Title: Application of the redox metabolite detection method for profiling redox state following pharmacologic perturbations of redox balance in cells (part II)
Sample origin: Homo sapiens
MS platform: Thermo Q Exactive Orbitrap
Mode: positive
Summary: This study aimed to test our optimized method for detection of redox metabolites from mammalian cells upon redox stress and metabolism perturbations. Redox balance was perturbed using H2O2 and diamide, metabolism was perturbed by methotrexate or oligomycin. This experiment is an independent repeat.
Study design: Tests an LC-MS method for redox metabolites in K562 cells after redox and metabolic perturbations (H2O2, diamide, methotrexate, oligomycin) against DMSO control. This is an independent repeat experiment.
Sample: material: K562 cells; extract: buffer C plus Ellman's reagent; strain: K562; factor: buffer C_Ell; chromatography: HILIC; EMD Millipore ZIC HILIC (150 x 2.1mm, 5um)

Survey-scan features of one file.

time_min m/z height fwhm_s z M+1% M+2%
3.56 142.086 1.6e5 21 - - -
3.56 785.651 1.5e5 34 - - -
3.56 215.139 1.3e5 30 - - -
3.56 344.181 1.3e5 23 - - -
3.56 445.722 1.1e5 9 - - -
3.56 748.579 9.1e4 19 - - -
3.56 209.102 8.2e4 9 - - -
3.59 134.060 7.9e5 13 - - -
3.59 139.050 6.1e5 17 - - -
3.59 283.103 5.1e5 19 - - -
3.59 171.078 4.1e5 15 - - -
3.59 151.061 3.6e5 13 - - -
3.59 124.076 3.4e5 13 - - -
3.59 122.096 2.3e5 49 - - -
3.59 205.086 1.2e5 28 - - -
3.59 76.355 6.3e4 38 - - -
3.63 121.040 8.6e5 17 - - -
3.63 118.123 8.6e5 13 - - -
3.63 113.071 6.3e5 13 - - -
3.63 900.858 5.0e5 23 - - -
3.63 689.214 2.7e5 55 - - -
3.63 239.148 2.3e5 62 - - -
3.63 399.250 1.3e5 15 - - -
3.63 664.461 1.2e5 19 - - -
3.63 620.435 1.1e5 11 - - -
3.63 894.847 1.1e5 15 - - -
3.63 76.356 8.1e4 38 - - -
3.67 150.112 5.8e5 17 - - -
3.67 478.001 3.7e5 23 - - -
3.67 502.040 3.5e5 21 - - -
3.67 312.130 2.8e5 17 - - -
3.67 422.977 1.7e5 26 - - -
3.67 83.060 1.6e5 23 - - -
3.67 902.855 1.5e5 21 - - -
3.70 874.923 8.9e5 21 1 76 26
3.70 662.020 4.9e5 26 - - -
3.70 104.071 4.2e5 87 - - -
3.70 135.102 4.0e5 100 - - -
3.70 125.090 3.4e5 64 - - -
3.70 473.974 3.3e5 17 - - -
3.70 449.981 2.6e5 23 - - -
3.70 123.092 1.6e5 43 - - -
3.70 97.653 1.3e5 19 - - -
3.70 97.651 1.0e5 19 - - -
3.70 79.003 9.8e4 13 - - -
3.74 599.057 3.2e5 30 - - -
3.74 199.027 2.2e5 15 - - -
3.74 102.128 1.1e5 17 - - -
3.77 143.081 7.0e5 13 - - -
3.77 532.015 6.1e5 26 - - -
3.77 445.936 4.8e5 19 - - -
3.77 412.936 2.4e5 17 - - -
3.77 125.071 2.1e5 47 - - -
3.77 523.955 1.8e5 15 - - -
3.77 199.071 1.8e5 15 - - -
3.77 149.117 8.5e4 11 - - -
3.81 449.969 8.4e5 32 - - -
3.81 428.951 3.5e5 28 - - -
3.81 111.493 2.4e5 32 - - -
3.81 313.175 2.3e5 32 - - -
3.81 131.034 2.1e5 11 - - -
3.81 440.267 1.9e5 66 - - -
3.81 240.142 1.7e5 28 - - -
3.81 136.022 1.3e5 17 - - -
3.81 91.054 1.2e5 11 - - -
3.81 274.139 1.1e5 13 - - -
3.81 79.040 5.0e4 8 - - -
3.84 841.948 2.4e5 17 - - -
3.84 576.410 1.3e5 32 - - -
3.84 235.169 1.0e5 17 - - -
3.84 537.165 8.5e4 8 - - -
3.84 87.398 7.9e4 17 - - -
3.88 335.085 5.7e5 32 - - -
3.88 213.098 4.9e5 92 - - -
3.88 197.128 4.2e5 19 - - -
3.88 411.944 3.5e5 28 - - -
3.88 177.127 2.5e5 32 - - -
3.88 748.612 1.6e5 15 - - -
3.88 178.986 1.4e5 13 - - -
3.88 399.249 1.2e5 11 - - -
3.88 158.081 1.2e5 13 - - -
3.88 119.090 1.2e5 25 - - -
3.88 475.952 1.2e5 11 - - -
3.88 83.775 9.6e4 17 - - -
3.88 383.216 8.9e4 15 - - -
3.88 334.943 8.5e4 11 - - -
3.88 340.267 8.5e4 11 - - -
3.88 87.399 8.2e4 13 - - -
3.91 103.500 1.5e5 8 - - -
3.91 450.973 1.5e5 13 - - -
3.91 421.960 1.4e5 19 - - -
3.91 678.505 1.1e5 8 - - -
3.91 86.060 1.0e5 17 - - -
3.91 156.065 9.0e4 15 - - -
3.91 189.123 8.7e4 13 - - -
3.95 190.107 3.8e5 79 - - -
3.95 157.170 3.1e5 36 - - -
3.95 214.091 2.8e5 79 - - -
3.95 257.113 1.8e5 15 - - -
3.95 328.011 1.7e5 58 - - -
3.95 268.104 1.3e5 17 - - -
3.95 285.133 1.1e5 32 - - -
3.95 112.087 8.7e4 11 - - -
3.95 172.152 8.2e4 19 - - -
3.98 338.105 4.9e5 34 - - -
3.98 227.102 1.8e5 28 - - -
3.98 818.930 1.4e5 17 - - -
3.98 325.143 1.3e5 36 - - -
3.98 300.201 1.1e5 8 - - -
3.98 74.060 8.7e4 8 - - -
4.02 251.077 6.5e5 17 - - -
4.02 172.060 2.9e5 17 - - -
4.02 413.960 2.9e5 11 - - -
4.02 257.077 1.5e5 19 - - -
4.02 90.547 1.3e5 28 - - -
4.02 90.546 1.3e5 21 - - -
4.02 400.243 9.3e4 11 - - -
4.06 137.046 6.0e5 17 - - -
4.06 179.107 1.2e5 17 - - -
4.06 338.114 1.2e5 34 - - -
4.06 460.268 1.0e5 13 - - -
4.09 817.931 3.6e5 40 - - -
4.09 112.050 2.9e5 19 - - -
4.09 260.149 1.4e5 23 - - -
4.09 91.054 1.0e5 8 - - -
4.09 252.081 9.1e4 8 - - -
4.13 258.108 2.0e5 15 - - -
4.13 360.363 1.0e5 11 - - -
4.16 237.196 1.4e5 11 - - -
4.16 189.123 7.0e4 8 - - -
4.20 155.081 7.9e5 30 - - -
4.20 364.989 1.7e5 8 - - -
4.23 215.103 3.4e5 17 - - -
4.27 413.952 4.4e5 8 - - -
4.27 168.011 1.5e5 23 - - -
4.27 159.117 9.3e4 8 - - -
4.30 143.081 2.7e5 11 - - -
4.30 122.096 2.2e5 8 - - -
4.30 328.011 1.8e5 13 - - -
4.34 290.123 6.5e5 19 - - -
4.34 180.065 2.7e5 13 - - -
4.34 186.076 2.4e5 13 - - -
4.34 215.139 2.0e5 13 - - -
4.37 219.174 1.6e5 8 - - -
4.41 146.117 1.3e5 11 - - -
4.44 415.037 7.5e5 13 - - -
4.44 491.982 3.7e5 38 - - -
4.44 90.055 3.4e5 15 - - -
4.44 173.092 2.9e5 13 - - -
4.48 413.952 5.5e5 8 - - -
4.48 166.072 3.1e5 15 - - -
4.51 90.546 1.2e5 13 - - -
4.55 279.158 2.8e5 13 - - -
4.55 187.126 2.2e5 19 - - -
4.58 115.063 3.9e5 11 - - -
4.58 125.071 3.5e5 15 - - -
4.58 420.318 2.9e5 96 - - -
4.58 220.029 2.4e5 17 - - -
4.58 143.081 2.0e5 11 - - -
4.58 330.007 1.7e5 8 - - -
4.62 103.500 8.4e5 38 - - -
4.62 89.997 4.7e5 34 - - -
4.62 90.108 2.1e5 19 - - -
4.66 89.995 3.7e5 32 - - -
4.66 350.986 3.3e5 21 - - -
4.66 412.861 2.4e5 17 - - -
4.66 90.107 1.9e5 23 - - -
4.66 171.138 1.6e5 8 - - -
4.66 103.751 1.5e5 11 - - -
4.69 90.055 5.8e5 8 - - -
4.69 98.024 3.2e5 25 - - -
4.69 328.138 3.0e5 13 - - -
4.73 227.085 9.0e5 13 - - -
4.73 158.117 9.0e5 17 - - -
4.73 221.115 7.5e5 19 - - -
4.73 91.054 5.9e5 8 - - -
4.76 229.154 7.6e5 23 - - -
4.76 215.139 7.0e5 11 - - -
4.76 180.077 5.4e5 8 - - -
4.76 114.037 5.4e5 11 - - -
4.76 398.174 4.9e5 8 - - -
4.76 138.066 4.7e5 8 - - -
4.76 307.111 4.2e5 11 - - -
4.76 174.058 4.0e5 8 - - -
4.76 263.121 2.6e5 6 - - -
4.76 88.278 2.5e5 8 - - -
4.76 125.071 2.3e5 26 - - -
4.76 76.356 1.9e5 15 - - -
4.80 175.110 9.6e5 11 - - -
4.80 118.065 8.6e5 13 - - -
4.80 289.055 7.9e5 11 - - -
4.80 128.101 4.5e5 13 - - -
4.80 353.145 4.4e5 8 - - -
4.80 107.049 4.4e5 13 - - -
4.80 121.078 4.3e5 11 - - -
4.80 426.205 3.4e5 13 - - -
4.80 111.081 3.3e5 11 - - -
4.80 171.103 3.0e5 11 - - -
4.80 572.085 2.5e5 13 - - -
4.80 446.980 2.2e5 8 - - -
